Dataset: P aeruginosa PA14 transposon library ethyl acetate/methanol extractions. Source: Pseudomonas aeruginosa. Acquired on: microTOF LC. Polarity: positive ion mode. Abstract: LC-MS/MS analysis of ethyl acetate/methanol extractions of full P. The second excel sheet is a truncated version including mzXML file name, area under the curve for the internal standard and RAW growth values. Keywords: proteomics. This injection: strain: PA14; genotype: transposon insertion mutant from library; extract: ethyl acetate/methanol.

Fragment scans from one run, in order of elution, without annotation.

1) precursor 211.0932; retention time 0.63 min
strong (>30%): 168.069 196.064
medium (5-30%): 110.067 115.051 118.065 153.060 167.074 169.069 172.948 181.080 182.082 183.097 184.091 197.065 209.072
weak (<5%): 70.067

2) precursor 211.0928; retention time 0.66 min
strong (>30%): 168.069 183.091 196.062 197.067
medium (5-30%): 106.072 137.103 154.079 168.182 169.066 170.077 171.068 181.081 182.086 184.105 192.077 198.078

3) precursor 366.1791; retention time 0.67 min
strong (>30%): 203.104
medium (5-30%): 110.076 110.966 118.066 136.081 158.100 166.064 167.089 180.079 181.099 196.091 224.156 229.146 234.123 235.121 251.149 262.157 269.121 277.082 283.056 294.177 329.115

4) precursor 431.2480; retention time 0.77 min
strong (>30%): 217.121
medium (5-30%): 70.062 126.050 130.049 142.121 157.092 159.079 171.117 183.120 188.075 197.130 198.131 199.173 216.128 218.124 230.121 235.089 244.127 256.072 284.124 348.139 417.122

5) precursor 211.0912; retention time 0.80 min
strong (>30%): 168.069 211.088
medium (5-30%): 110.074 120.027 128.062 140.150 154.086 166.061 169.070 182.082 183.097 184.096 196.059 197.074
weak (<5%): 179.071 193.068

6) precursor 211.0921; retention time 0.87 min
strong (>30%): 168.069 196.063 211.089
medium (5-30%): 84.082 86.092 138.124 154.074 167.072 169.069 183.097 184.097 193.071 197.067 198.057

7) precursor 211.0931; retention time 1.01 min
strong (>30%): 168.068 196.064
medium (5-30%): 79.000 130.089 142.050 143.032 163.035 165.019 169.073 179.062 181.075 182.083 182.973 183.091 184.093 193.079 197.070 198.077 209.118

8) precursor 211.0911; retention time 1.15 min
strong (>30%): 168.072 196.067 211.089
medium (5-30%): 110.074 112.022 114.089 117.063 129.095 143.070 169.069 179.071 182.094 183.088 197.063
weak (<5%): 155.077 171.050 190.085 198.086

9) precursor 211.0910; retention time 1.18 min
strong (>30%): 168.069 196.062
medium (5-30%): 110.074 140.052 150.132 151.125 157.076 169.069 179.062 182.088 183.093 184.095 193.071 197.068
weak (<5%): 102.970 172.144

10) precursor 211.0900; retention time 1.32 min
strong (>30%): 168.070 196.065 211.086
medium (5-30%): 169.070 183.091 197.067
weak (<5%): 77.041 84.088 84.961 143.063 154.071 156.071 167.064 170.077

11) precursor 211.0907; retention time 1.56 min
strong (>30%): 168.069 183.092 196.063 211.088
medium (5-30%): 84.960 169.072 182.084 197.068
weak (<5%): 141.057

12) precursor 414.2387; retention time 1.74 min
strong (>30%): 147.078 244.131
medium (5-30%): 86.097 130.051 143.117 213.122 227.100 245.135
weak (<5%): 199.115 226.126

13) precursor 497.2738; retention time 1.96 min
strong (>30%): 230.116
medium (5-30%): 86.094 98.062 127.095 155.082 156.083 157.132 178.083 212.097 213.094 227.134 229.861 263.035 278.112 286.293 311.164 313.147 336.125 339.165 341.240 373.182 394.157

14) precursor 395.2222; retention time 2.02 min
strong (>30%): 110.072 155.094 217.120 249.102 266.127
medium (5-30%): 70.064 84.082 111.080 168.097 176.081 183.146 199.103 209.096 235.124 238.129 248.120 267.123 296.150 300.146 339.210 345.166 363.173

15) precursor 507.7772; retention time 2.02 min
strong (>30%): 217.119 237.119 266.125 314.171 363.180
medium (5-30%): 70.067 110.072 155.092 181.098 191.083 208.108 209.097 213.126 235.122 246.121 295.152 315.183 329.176 345.167 346.153 473.226 474.217

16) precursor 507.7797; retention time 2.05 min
strong (>30%): 217.120 266.126 314.171
medium (5-30%): 70.065 110.073 155.093 191.085 195.111 208.109 235.121 237.120 249.105 296.162 300.149 315.175 328.170 345.167 346.154 363.181 473.226 474.214 491.233

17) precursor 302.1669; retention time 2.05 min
strong (>30%): 70.066 130.049 136.077 147.077 169.135 197.132 227.102 233.129 244.128
medium (5-30%): 84.044 115.085 137.073 143.098 166.098 170.135 198.133 199.115 220.090 234.137 236.136 242.149 248.077

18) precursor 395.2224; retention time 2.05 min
strong (>30%): 110.072 155.092 217.120 249.102 266.127 267.126
medium (5-30%): 83.060 86.096 111.073 116.079 126.057 156.095 169.097 186.090 207.120 245.118 246.128 314.177 328.139 339.213 363.181 366.159

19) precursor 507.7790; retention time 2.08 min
strong (>30%): 217.120 314.172 363.179
medium (5-30%): 70.066 110.071 155.092 181.098 183.148 191.084 208.106 226.122 227.103 235.120 266.127 272.138 328.148 345.167 346.153 446.218 473.227 474.215 491.234

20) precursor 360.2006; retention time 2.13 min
strong (>30%): 229.154
medium (5-30%): 70.065 86.094 129.103 147.078 155.088 156.079 164.062 181.110 184.052 187.128 194.105 201.105 213.119 217.132 221.131 230.157 231.148 244.122 247.114 281.064 312.194

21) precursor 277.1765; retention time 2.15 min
strong (>30%): 70.065 84.047 147.077 169.134 183.150 211.146
medium (5-30%): 71.067 72.083 86.096 130.058 137.070 181.126 184.150 194.128 197.127 198.128 199.110 212.147 227.101 241.154 244.133 264.206

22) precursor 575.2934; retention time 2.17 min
strong (>30%): 217.134 226.121 245.130 331.163 428.214 429.216
medium (5-30%): 70.060 120.083 178.134 198.127 213.113 216.104 218.135 234.118 244.134 323.172 332.171 343.185 351.214 430.212 447.263 530.300

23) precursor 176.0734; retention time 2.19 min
strong (>30%): 159.068
medium (5-30%): 77.039 92.046 130.065 158.062 160.073 174.092 176.074
weak (<5%): 120.050

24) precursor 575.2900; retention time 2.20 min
strong (>30%): 217.135 245.128 331.166 428.216
medium (5-30%): 120.084 176.071 195.112 198.126 199.107 201.148 211.142 216.096 223.155 226.121 234.107 251.159 314.139 315.148 323.169 332.161 341.180 429.221

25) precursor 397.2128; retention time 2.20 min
strong (>30%): 229.156
medium (5-30%): 70.066 110.074 143.118 155.090 183.149 230.157 249.101 266.120
weak (<5%): 116.072 252.156

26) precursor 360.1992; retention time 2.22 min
strong (>30%): 229.157
medium (5-30%): 70.067 104.054 181.097 230.160

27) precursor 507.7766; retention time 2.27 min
strong (>30%): 181.100 182.087 191.082 217.122 266.129 314.175 345.167 363.186 474.206
medium (5-30%): 110.078 155.093 215.144 223.121 235.121 237.121 267.131 296.159 315.170 328.691 346.158 446.223 473.222

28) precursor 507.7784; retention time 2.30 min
strong (>30%): 110.074 181.101 191.082 213.129 217.122 235.117 266.127 272.148 314.169 328.175 337.189 363.182 474.215
medium (5-30%): 208.115 218.119 229.157 246.119 255.118 315.175 346.154 446.201 475.215

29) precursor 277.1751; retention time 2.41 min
strong (>30%): 70.065 86.098 125.070 167.081 183.149 184.112 195.075 212.104
medium (5-30%): 87.053 98.063 115.092 150.054 153.068 161.072 168.083 196.072 211.152 220.151 229.154 239.168 263.133 267.131

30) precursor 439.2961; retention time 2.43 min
strong (>30%): 183.152 229.157 326.209
medium (5-30%): 70.066 86.096 211.146 230.157 327.214
weak (<5%): 195.114 324.231

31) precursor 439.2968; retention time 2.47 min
strong (>30%): 229.158 326.211
medium (5-30%): 70.065 86.096 98.062 183.151 211.146 230.161 327.211

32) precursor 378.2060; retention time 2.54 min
strong (>30%): 120.081 212.100 229.159
medium (5-30%): 70.067 84.082 86.099 87.053 89.039 157.063 167.082 177.063 201.137 203.077 227.086 228.134 230.161 252.127 263.137 298.136 309.146 310.172 328.132

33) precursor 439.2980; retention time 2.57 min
strong (>30%): 183.151 211.146 229.157
medium (5-30%): 70.066 86.097 116.072 184.154 212.148 324.230 326.209
weak (<5%): 98.061 230.158

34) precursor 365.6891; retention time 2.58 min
strong (>30%): 167.081 217.136 244.168
medium (5-30%): 70.067 98.062 101.103 112.090 120.082 130.087 147.121 148.120 195.083 195.143 209.137 213.110 215.097 226.157 243.080 245.166 246.173 249.052 261.085

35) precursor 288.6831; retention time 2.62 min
strong (>30%): 110.073 178.133 223.157
medium (5-30%): 70.068 83.056 93.047 111.069 116.072 129.074 138.068 141.106 149.103 160.086 166.126 172.050 206.128 233.141 243.152 251.150 252.150 257.104 286.172

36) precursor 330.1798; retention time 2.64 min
strong (>30%): 141.101 169.098 217.134 298.156
medium (5-30%): 70.067 72.080 84.044 102.055 118.083 120.080 139.084 151.086 183.114 199.116 218.138 225.120 227.099 245.044 245.132 270.163 271.163 316.167

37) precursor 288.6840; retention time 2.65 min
strong (>30%): 110.072 178.134 223.154
medium (5-30%): 70.067 86.098 111.074 116.074 158.068 179.144 206.129 224.158 233.145 236.120 251.151 268.167
weak (<5%): 82.049 95.056 125.107 134.090 150.060 180.139 229.165

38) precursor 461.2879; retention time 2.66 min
strong (>30%): 263.139 360.189 364.220
medium (5-30%): 70.065 98.059 116.072 175.126 180.062 187.048 195.116 197.124 200.177 201.121 215.125 226.155 237.117 252.160 262.085 264.142 331.176 352.111 397.174

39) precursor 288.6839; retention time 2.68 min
strong (>30%): 110.073 178.135 223.157
medium (5-30%): 70.063 86.098 95.062 111.078 116.073 139.066 183.153 193.144 206.129 207.132 224.159 225.159 233.140 251.150
weak (<5%): 138.070 166.062 179.141 220.146

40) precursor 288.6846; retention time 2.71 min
strong (>30%): 110.072 178.135 223.156
medium (5-30%): 70.066 83.060 86.096 93.046 116.071 179.136 206.130 251.152 252.151
weak (<5%): 95.059

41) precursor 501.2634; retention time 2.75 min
strong (>30%): 155.084 183.151 213.088 230.116 240.172 337.227
medium (5-30%): 70.069 136.075 204.143 211.141 217.136 229.102 231.115 233.127 234.136 252.133 301.189 329.170 365.222 387.199 399.194 408.193

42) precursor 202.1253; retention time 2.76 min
strong (>30%): 159.069 160.073 202.125
medium (5-30%): 92.060 120.048 122.039 130.065 146.060 158.064 168.080
weak (<5%): 131.073 172.078 184.079

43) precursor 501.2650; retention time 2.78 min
strong (>30%): 155.084 213.089 230.116 233.130 337.227
medium (5-30%): 120.083 136.077 183.150 204.144 217.133 229.100 231.117 240.171 245.129 252.136 257.125 261.124 269.168 301.189 365.222 387.200 408.187

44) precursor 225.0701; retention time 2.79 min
strong (>30%): 179.062 207.058
medium (5-30%): 152.051 153.050 180.066 181.073 197.070
weak (<5%): 147.063

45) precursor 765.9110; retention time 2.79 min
strong (>30%): 229.156
medium (5-30%): 155.084 183.152 284.140 302.154 337.227 365.224 376.226 399.211 530.298 594.328
weak (<5%): 127.089 230.145 245.131 252.140 531.294

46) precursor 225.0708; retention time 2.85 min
strong (>30%): 179.060 207.056
medium (5-30%): 152.043 153.048 180.063 181.076 197.068 208.056 225.072

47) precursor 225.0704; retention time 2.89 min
strong (>30%): 179.060 207.056
medium (5-30%): 130.039 152.052 153.052 171.053 180.065 181.077 197.071 208.056
weak (<5%): 170.060

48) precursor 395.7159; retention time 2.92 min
strong (>30%): 70.066 136.078 155.084 217.135 229.152 233.130 245.129
medium (5-30%): 147.047 170.126 191.106 218.137 219.145 230.155 246.130 257.124 261.122 262.135 290.148 302.148 342.197 372.197 390.190

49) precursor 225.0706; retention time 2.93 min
strong (>30%): 179.061 207.056
medium (5-30%): 152.055 153.047 180.063 196.094 197.071 208.061 225.068
weak (<5%): 154.039 181.069

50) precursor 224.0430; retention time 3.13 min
strong (>30%): 178.029 179.061 207.054
medium (5-30%): 86.994 102.028 120.047 121.055 152.058 153.043 170.052 171.059 180.062 181.084 197.072 208.059
weak (<5%): 105.024 128.047

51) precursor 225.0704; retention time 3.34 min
strong (>30%): 179.062 207.057
medium (5-30%): 152.050 180.064 197.072 208.062 225.067

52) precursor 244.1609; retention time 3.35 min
strong (>30%): 146.061 158.061 159.071 184.080
medium (5-30%): 116.052 131.073 162.057 170.060 171.068 172.089 173.083 174.057 175.051 176.070 185.083 189.068 198.087 199.093 202.072 203.088 212.077 213.077

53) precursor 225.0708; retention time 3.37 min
strong (>30%): 179.061 207.056
medium (5-30%): 152.051 153.047 180.063 197.072 208.061 225.067

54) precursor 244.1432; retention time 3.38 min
strong (>30%): 158.061 159.068 162.057 172.079 184.075
medium (5-30%): 116.052 146.060 147.067 160.074 168.079 174.057 175.061 176.069 183.067 185.083 186.063 197.080 198.095 201.103 212.110 226.126 242.150

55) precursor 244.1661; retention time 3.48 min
strong (>30%): 159.069
medium (5-30%): 103.060 132.048 146.054 147.070 156.087 158.060 160.081 169.089 172.081 173.082 174.062 175.064 176.072 184.070 185.089 186.098 242.154
weak (<5%): 188.072 212.105

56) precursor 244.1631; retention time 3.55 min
strong (>30%): 146.059 158.061 159.071 172.076 175.066 186.049 242.159
medium (5-30%): 130.060 144.040 147.060 156.094 159.208 162.060 173.085 174.056 176.070 184.076 185.088 187.056 188.073 192.068 197.091

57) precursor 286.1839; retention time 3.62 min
strong (>30%): 159.069 160.075 186.087 198.093 240.140 270.185 286.180
medium (5-30%): 130.075 158.060 162.056 172.074 173.084 175.068 184.075 188.078 200.065 201.076 225.992 226.124 268.083 271.179 284.200

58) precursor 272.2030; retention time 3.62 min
strong (>30%): 159.068 184.075 270.187 272.204
medium (5-30%): 162.052 168.083 169.089 172.081 173.076 175.060 185.080 186.088 188.070 198.093 200.101
weak (<5%): 130.075 147.064 158.063 161.072 175.980 197.074 213.113

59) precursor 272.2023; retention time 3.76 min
strong (>30%): 159.068 172.075 184.076 270.186 272.202
medium (5-30%): 147.068 173.082 175.061 185.084 186.091
weak (<5%): 160.072 167.073 168.081 169.081 176.073 198.089

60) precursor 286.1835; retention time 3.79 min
strong (>30%): 146.058 159.067 175.064 184.077 198.092 286.180
medium (5-30%): 143.074 158.060 162.058 172.078 173.083 174.062 183.067 185.083 186.085 188.068 196.079 199.064 200.106 226.126 242.159 270.184
